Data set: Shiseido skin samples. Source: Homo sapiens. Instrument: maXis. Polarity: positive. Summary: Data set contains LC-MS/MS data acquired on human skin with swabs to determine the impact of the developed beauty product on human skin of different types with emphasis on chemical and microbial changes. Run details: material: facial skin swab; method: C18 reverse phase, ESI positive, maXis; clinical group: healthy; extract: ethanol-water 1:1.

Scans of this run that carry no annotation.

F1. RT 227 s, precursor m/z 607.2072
125.092 12
211.068 12
298.130 10
329.160 11
360.058 11
367.052 10
387.144 12
410.127 19
410.153 13
412.154 16
413.150 13
434.057 15
457.411 12
458.280 11
505.292 11
559.014 14
567.130 10
572.566 15
601.300 12
604.191 9
605.200 42
607.213 100

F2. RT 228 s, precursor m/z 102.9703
84.963 75
88.022 100
90.025 47
100.032 40

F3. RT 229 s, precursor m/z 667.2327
135.084 7
189.126 6
210.073 5
233.125 6
287.981 6
294.116 6
326.308 7
362.197 7
439.009 6
440.141 9
500.271 6
502.015 7
508.742 6
546.695 6
573.336 6
593.293 6
615.119 8
639.192 7
644.199 6
646.400 6
652.234 6
667.236 100

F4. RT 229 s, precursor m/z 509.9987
225.078 17
234.063 14
243.115 17
247.928 17
252.910 21
281.074 16
281.139 14
312.068 14
321.922 17
386.968 15
393.129 21
407.991 17
435.788 16
444.008 14
451.496 14
465.247 17
484.923 16
498.495 29
499.490 16
507.300 20
507.491 100
507.994 61

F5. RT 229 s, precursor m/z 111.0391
81.518 13
81.530 5
88.025 27
90.526 44
98.512 50
99.017 14
99.532 100
108.536 32

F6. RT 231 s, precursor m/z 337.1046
95.050 14
181.048 7
182.993 8
188.066 10
206.123 7
224.906 11
233.178 8
237.028 5
239.235 16
242.915 8
260.037 14
266.839 9
267.066 8
277.152 8
311.073 8
317.033 3
320.007 13
322.020 6
329.198 11
335.132 10
335.180 31
337.105 100

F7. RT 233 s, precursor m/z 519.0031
135.120 40
177.057 45
192.081 33
199.046 32
251.024 36
333.058 36
348.950 35
390.855 33
395.137 37
437.082 31
449.973 31
453.945 32
465.554 42
481.302 37
482.276 32
497.012 35
498.493 100
500.504 33
507.167 39
507.504 73
508.006 40
517.291 38

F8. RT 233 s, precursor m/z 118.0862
82.966 27
100.044 25
118.083 100

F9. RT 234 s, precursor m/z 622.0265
175.074 100
181.069 64
243.936 55
262.011 84
296.062 56
309.881 53
333.944 53
379.215 60
382.856 68
408.106 76
409.132 63
430.856 73
436.761 54
439.344 51
456.651 56
471.204 56
484.152 65
506.210 52
543.679 51
592.536 57
598.218 58
599.275 57

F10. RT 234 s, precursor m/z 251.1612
106.069 4
109.100 2
118.101 3
133.104 2
193.112 3
213.136 4
216.947 4
225.057 3
233.149 8
234.950 32
251.161 100

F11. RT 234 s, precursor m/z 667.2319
167.071 11
273.057 10
274.034 12
283.177 11
327.094 11
342.104 14
353.149 10
388.097 12
409.212 10
439.228 11
441.149 15
443.202 10
451.090 10
481.298 11
494.798 11
533.156 13
548.157 12
555.672 12
577.706 12
633.275 12
657.723 12
667.231 100

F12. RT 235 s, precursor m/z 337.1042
123.038 14
139.114 7
181.081 11
193.038 22
220.008 14
221.014 13
223.132 20
226.007 23
255.081 19
277.181 32
283.101 16
292.968 15
303.231 19
320.104 16
321.109 14
325.128 16
335.225 100
337.107 90

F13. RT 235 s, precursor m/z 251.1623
133.972 9
135.081 3
151.110 2
188.974 3
193.144 3
198.932 4
200.944 5
203.114 4
212.920 4
213.915 4
214.913 4
216.941 2
232.915 4
233.149 4
233.983 1
234.953 19
240.937 4
251.160 100

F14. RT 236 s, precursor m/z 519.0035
177.086 32
221.122 31
265.085 34
265.860 42
347.138 40
349.160 31
351.029 49
358.129 33
381.173 33
395.486 37
396.145 29
399.697 29
400.942 43
410.055 37
414.969 30
433.941 37
442.978 48
453.136 32
489.136 33
498.496 69
507.496 100
508.494 33

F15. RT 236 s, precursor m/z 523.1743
146.097 19
147.083 19
167.067 20
210.136 25
233.073 22
250.911 20
253.087 25
286.989 21
322.077 19
372.668 20
404.115 23
423.835 21
427.083 27
433.947 19
442.056 19
454.125 23
505.392 23
507.497 25
518.506 20
521.270 34
521.328 25
523.175 100

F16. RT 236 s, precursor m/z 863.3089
137.066 15
179.006 13
181.095 9
205.047 10
301.112 7
334.096 7
355.124 9
373.119 8
437.210 8
443.153 8
467.789 9
470.960 12
502.123 8
560.681 8
616.680 11
619.215 10
750.062 8
772.458 8
846.306 7
861.271 9
861.317 10
863.305 100

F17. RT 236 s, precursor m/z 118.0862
102.075 11
118.086 100

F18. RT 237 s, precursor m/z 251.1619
101.061 8
123.041 11
158.928 8
193.088 8
203.074 12
207.067 7
213.915 10
216.942 7
217.008 9
231.937 10
232.079 5
232.934 9
234.947 37
234.986 14
245.119 9
251.164 100

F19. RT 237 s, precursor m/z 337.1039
87.042 61
123.040 41
181.054 34
206.925 53
224.901 56
227.063 39
230.987 79
256.117 59
261.176 37
266.897 55
272.888 32
308.906 75
317.085 54
317.201 13
319.147 47
319.190 72
319.370 41
321.093 60
330.904 49
335.005 15
335.174 100
335.229 90

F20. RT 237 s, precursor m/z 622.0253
117.053 12
124.050 11
180.084 11
226.914 11
267.065 12
330.031 11
339.103 13
349.963 13
350.121 12
357.203 12
373.134 12
391.981 11
410.146 12
486.785 11
526.409 12
535.362 11
562.765 13
593.242 11
607.534 16
619.355 12
620.210 16
622.029 100

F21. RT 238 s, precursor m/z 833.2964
164.037 4
175.035 6
191.066 3
205.046 13
208.065 4
229.131 4
271.097 4
415.157 3
453.160 4
462.182 4
560.166 3
599.624 4
621.251 4
634.211 4
665.702 5
717.568 4
763.166 4
764.275 4
786.713 5
799.281 4
831.281 30
833.299 100

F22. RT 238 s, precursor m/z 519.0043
105.069 26
137.060 41
138.062 34
186.986 28
210.071 27
245.119 23
251.834 25
271.102 30
328.815 30
351.301 39
399.128 32
414.125 23
434.024 26
450.279 39
461.155 26
491.260 25
498.494 52
499.153 30
499.786 23
503.088 35
507.452 27
507.497 100

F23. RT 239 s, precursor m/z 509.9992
93.067 32
235.067 28
247.022 22
249.154 26
261.084 25
279.048 23
283.153 32
317.106 27
345.079 27
359.148 29
383.467 25
388.765 21
407.124 34
425.151 33
432.111 24
451.487 57
495.148 25
498.495 54
499.003 26
507.281 23
507.507 100
508.000 24

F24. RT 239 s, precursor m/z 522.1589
101.060 43
113.094 41
186.886 41
224.093 52
229.937 55
293.070 42
304.883 39
326.123 46
355.917 41
356.119 42
437.840 45
442.488 55
470.940 42
476.127 47
486.228 41
489.149 42
498.489 81
498.671 42
503.303 64
507.498 100
510.530 43
519.286 42

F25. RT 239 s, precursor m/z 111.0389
74.976 38
88.022 100
99.013 8

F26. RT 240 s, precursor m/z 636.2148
215.123 49
247.074 38
276.141 39
291.068 47
346.187 48
381.073 48
410.147 43
413.202 50
413.810 37
414.150 38
484.098 41
528.653 38
567.292 38
568.057 43
603.202 51
607.182 51
609.055 38
612.210 69
629.435 46
632.248 41
633.357 42
636.218 100

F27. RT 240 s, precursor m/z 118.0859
96.406 2
97.535 22
118.084 100

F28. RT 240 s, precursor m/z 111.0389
82.024 36
87.002 31
88.025 89
99.012 100

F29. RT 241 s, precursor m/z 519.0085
150.069 28
177.111 27
181.048 24
207.093 33
209.079 35
249.161 23
256.107 26
280.087 26
320.916 23
329.067 25
346.193 27
349.062 24
411.833 25
413.934 27
415.858 26
475.660 26
493.925 29
503.654 25
507.496 100
509.995 23
516.174 27
516.997 30

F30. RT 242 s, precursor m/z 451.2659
127.040 9
149.059 8
189.841 8
191.142 7
235.090 7
249.113 14
249.172 8
252.137 8
284.843 10
335.183 30
375.161 8
395.865 11
400.121 10
402.137 14
408.090 9
410.070 9
416.260 12
418.180 9
431.185 9
449.247 14
449.299 10
451.268 100

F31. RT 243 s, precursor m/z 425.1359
131.049 26
162.067 99
180.072 24
187.066 31
202.113 29
205.984 35
217.212 34
248.096 28
270.068 24
280.063 25
297.102 27
301.101 33
311.095 27
319.139 37
377.252 24
378.121 26
383.132 24
386.116 47
394.123 55
395.123 100
402.130 25
418.113 23

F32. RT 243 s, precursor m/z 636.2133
81.033 34
137.059 30
193.028 34
241.080 34
250.018 31
297.132 27
351.078 34
399.154 31
410.122 31
440.141 48
462.162 36
474.130 34
524.615 26
537.315 27
555.524 30
568.354 27
595.349 36
620.824 42
633.182 37
633.346 34
634.199 46
636.208 100

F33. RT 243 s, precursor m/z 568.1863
167.077 70
181.055 46
191.073 54
225.096 48
265.099 60
272.049 51
350.359 48
366.127 44
375.127 50
411.085 50
436.112 53
448.785 52
517.819 44
520.679 73
522.125 46
538.483 57
544.185 56
544.674 70
550.279 46
565.325 83
566.301 100
568.192 83

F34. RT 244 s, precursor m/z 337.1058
143.017 15
193.138 11
201.041 8
263.168 25
290.908 20
306.910 20
312.958 5
316.161 25
321.141 12
335.231 36
337.102 100

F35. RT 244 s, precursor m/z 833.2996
95.052 28
141.091 20
159.076 19
221.061 31
257.021 20
259.085 20
265.080 27
315.135 33
394.128 19
417.173 19
440.152 24
513.551 26
564.182 21
635.247 20
637.225 21
700.251 28
726.791 21
807.238 21
829.750 19
830.291 25
831.293 78
833.294 100

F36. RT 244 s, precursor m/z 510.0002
125.058 28
157.103 20
160.990 23
189.934 37
225.172 21
234.125 23
241.061 28
251.087 28
274.850 31
285.111 34
318.921 20
415.226 30
449.247 23
472.832 24
480.523 22
498.489 39
507.255 50
507.327 24
507.495 100
507.738 27
508.004 37
508.281 25

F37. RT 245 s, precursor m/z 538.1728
131.049 24
137.067 28
167.072 19
244.097 20
292.072 33
337.027 21
345.249 20
367.074 19
386.078 24
426.438 29
462.091 19
475.138 23
480.662 25
485.928 23
490.163 23
514.175 27
515.152 24
531.141 20
535.323 38
536.280 20
536.321 29
538.180 100

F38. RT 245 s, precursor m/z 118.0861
100.027 25
118.087 100

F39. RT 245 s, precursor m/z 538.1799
105.034 33
127.076 37
175.036 33
211.097 48
235.083 43
237.143 36
253.041 32
271.134 31
307.191 31
345.203 32
394.021 31
399.419 38
432.109 35
475.279 34
490.139 33
507.522 45
514.164 41
514.672 51
515.164 32
535.296 42
536.321 90
538.173 100

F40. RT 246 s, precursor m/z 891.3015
205.046 62
244.115 24
249.006 23
271.095 38
286.123 24
288.105 30
308.046 23
309.108 29
409.091 23
415.080 24
439.142 31
453.161 26
462.732 32
463.383 24
488.133 24
513.194 23
529.168 26
537.202 26
651.184 23
819.229 24
820.176 23
891.300 100

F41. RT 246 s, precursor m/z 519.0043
148.059 67
174.076 69
183.078 62
203.170 73
259.844 91
274.039 58
275.011 61
353.857 73
385.461 78
397.940 57
404.491 59
405.857 59
419.266 70
424.479 59
478.028 71
498.504 79
498.982 58
499.495 57
501.775 60
507.509 100
508.001 59
517.293 85

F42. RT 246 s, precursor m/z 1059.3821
149.061 17
159.078 14
297.105 14
345.132 13
369.170 12
370.218 12
383.108 15
415.136 15
496.574 13
553.059 15
582.205 12
592.147 15
609.223 12
638.230 13
649.215 30
662.244 12
679.242 30
691.666 15
824.258 13
847.817 20
1057.364 27
1059.393 100

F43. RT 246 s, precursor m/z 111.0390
74.973 38
79.019 46
88.025 100
97.028 48

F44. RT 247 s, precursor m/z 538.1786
118.089 38
167.069 53
177.093 40
197.075 36
205.012 51
222.996 51
223.164 42
287.203 51
321.107 44
347.831 36
358.852 40
361.206 38
368.127 40
387.252 44
405.910 54
444.724 36
490.161 54
513.654 36
535.243 44
535.272 55
535.325 100
536.333 39

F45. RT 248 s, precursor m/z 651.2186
135.044 24
177.120 24
261.103 30
262.116 29
283.072 32
293.676 25
353.230 29
361.060 25
371.097 34
373.200 30
384.120 26
402.061 23
403.157 26
414.093 28
473.145 25
520.154 27
543.333 27
548.129 25
552.174 26
586.002 32
648.334 23
651.213 100

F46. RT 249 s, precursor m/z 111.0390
79.024 100
87.005 60
89.985 25
97.026 96

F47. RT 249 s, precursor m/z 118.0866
118.033 29
118.087 100

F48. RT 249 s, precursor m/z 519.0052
121.994 57
179.107 49
211.174 60
225.076 49
299.120 51
377.395 53
385.097 46
404.486 50
439.348 57
445.131 56
451.484 60
451.999 61
469.123 48
477.393 76
492.810 87
503.400 48
504.267 49
507.520 100
508.005 48
517.001 50
517.222 62
517.328 52

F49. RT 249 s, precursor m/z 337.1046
213.938 41
221.074 38
234.088 28
241.033 40
253.864 65
264.865 9
290.898 35
310.828 26
311.046 35
335.173 29
335.217 100

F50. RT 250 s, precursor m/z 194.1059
117.069 64
133.064 13
135.114 44
145.142 22
145.975 11
162.100 65
174.964 42
176.990 100

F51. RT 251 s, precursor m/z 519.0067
123.115 30
167.086 34
212.920 25
226.025 31
235.132 28
272.211 28
274.135 24
287.141 25
323.102 31
338.395 26
361.094 29
408.830 44
433.944 28
436.283 34
438.349 36
472.802 26
498.487 70
501.089 29
507.503 100
508.004 29
516.507 37
519.002 32

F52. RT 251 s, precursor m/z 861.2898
167.071 21
173.054 17
175.032 47
207.079 14
219.064 14
271.099 15
343.138 16
415.143 18
443.106 13
453.161 24
484.237 23
485.121 14
569.317 15
576.889 16
610.163 18
616.855 17
625.732 14
636.204 20
639.883 14
655.221 14
677.548 16
861.291 100

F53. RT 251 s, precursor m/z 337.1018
195.060 11
224.913 11
244.092 16
249.057 21
255.912 5
259.053 15
261.879 32
263.884 23
291.109 17
297.098 19
319.073 13
335.178 17
335.213 12
335.266 18
337.107 100

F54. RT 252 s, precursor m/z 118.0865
118.035 20
118.085 100
118.428 5

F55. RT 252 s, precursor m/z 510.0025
166.096 42
177.117 64
232.115 73
266.103 50
271.086 53
277.048 35
283.097 60
293.164 35
303.173 40
324.150 40
416.310 50
447.061 40
467.454 60
474.138 35
477.157 51
482.828 35
498.495 63
498.995 97
506.797 40
507.289 52
507.493 100
508.326 50

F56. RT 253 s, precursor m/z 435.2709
123.041 20
150.133 11
165.053 15
203.066 12
226.951 14
261.060 11
280.156 12
347.096 16
369.004 11
371.109 13
372.225 13
377.652 13
406.752 14
409.162 11
410.354 14
414.986 14
417.182 15
425.060 14
433.227 25
433.251 23
433.379 18
435.272 100

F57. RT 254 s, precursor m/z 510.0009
161.056 26
175.074 19
196.074 24
203.078 31
235.064 19
267.264 22
281.140 21
317.086 19
337.038 24
338.889 30
367.052 30
370.358 19
395.157 20
395.985 23
419.092 22
431.104 19
440.138 20
498.499 80
498.991 37
499.516 24
507.290 32
507.502 100

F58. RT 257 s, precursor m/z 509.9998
95.009 29
113.091 27
123.040 38
218.886 25
257.038 30
324.657 37
330.393 28
357.135 31
367.198 30
415.205 33
424.957 26
453.958 29
464.178 26
491.684 34
507.231 32
507.260 42
507.308 39
507.495 100
507.796 49
508.267 35
508.300 38
508.499 60

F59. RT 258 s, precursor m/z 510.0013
140.062 14
150.008 17
168.976 19
243.030 19
246.976 15
279.891 25
283.109 17
291.111 16
296.072 16
319.942 14
324.166 18
352.065 18
441.794 15
485.027 19
498.487 56
498.994 16
499.029 26
507.249 31
507.496 100
507.800 17
508.008 16
508.279 23

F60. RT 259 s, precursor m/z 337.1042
237.126 29
271.113 20
272.885 16
283.153 20
304.142 9
305.992 18
307.158 21
313.939 30
317.196 18
319.184 27
335.176 30
335.226 26
337.106 100

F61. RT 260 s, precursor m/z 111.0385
79.014 28
79.030 43
82.023 48
88.022 77
97.028 100
100.035 29

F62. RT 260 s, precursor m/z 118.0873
100.024 3
118.086 100

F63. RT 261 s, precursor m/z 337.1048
193.115 2
194.141 1
221.146 2
241.137 10
244.053 3
275.092 7
277.220 12
280.114 9
290.688 10
297.117 9
300.931 10
304.103 7
307.181 9
307.303 6
308.152 21
311.879 14
319.184 10
335.184 23
335.211 7
337.105 100
